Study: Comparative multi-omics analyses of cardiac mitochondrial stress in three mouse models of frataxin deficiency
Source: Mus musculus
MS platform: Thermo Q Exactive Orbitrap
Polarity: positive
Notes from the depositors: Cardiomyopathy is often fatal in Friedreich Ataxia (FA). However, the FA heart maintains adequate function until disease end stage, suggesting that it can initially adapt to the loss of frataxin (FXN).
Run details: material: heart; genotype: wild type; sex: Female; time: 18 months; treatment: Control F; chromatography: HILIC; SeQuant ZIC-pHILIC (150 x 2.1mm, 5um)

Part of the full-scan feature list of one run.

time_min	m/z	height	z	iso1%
15.74	324.063	5.7e4	-	-
15.74	154.061	5.5e4	-	-
15.74	267.072	4.8e4	-	-
15.74	176.071	4.5e4	-	-
15.74	346.045	3.8e4	-	-
15.74	101.107	3.7e4	-	-
15.74	231.092	3.4e4	-	-
15.74	341.004	3.4e4	-	-
15.76	358.201	4.1e5	1	14
15.76	327.080	1.2e5	-	-
15.76	413.165	7.6e4	-	-
15.76	139.018	5.9e4	-	-
15.76	180.045	5.0e4	-	-
15.76	311.035	5.0e4	-	-
15.76	415.153	4.9e4	-	-
15.76	267.113	4.4e4	-	-
15.76	340.190	4.1e4	-	-
15.76	387.030	4.1e4	-	-
15.79	169.095	4.2e5	-	-
15.79	191.077	3.3e5	-	-
15.79	84.081	1.9e5	-	-
15.79	291.113	1.5e5	-	-
15.79	293.218	8.8e4	-	-
15.79	329.069	8.6e4	-	-
15.79	229.103	8.2e4	-	-
15.79	331.165	5.6e4	-	-
15.79	365.036	4.5e4	-	-
15.79	513.131	4.2e4	-	-
15.79	251.085	4.1e4	-	-
15.79	429.143	4.1e4	-	-
15.79	377.198	3.5e4	-	-
15.81	234.077	1.6e5	-	-
15.81	307.161	3.2e4	-	-
15.83	129.102	3.3e5	-	-
15.83	286.107	7.6e4	-	-
15.83	170.118	3.4e4	-	-
15.85	289.053	1.0e5	-	-
15.85	249.103	7.2e4	-	-
15.85	245.081	6.5e4	-	-
15.85	315.188	5.1e4	-	-
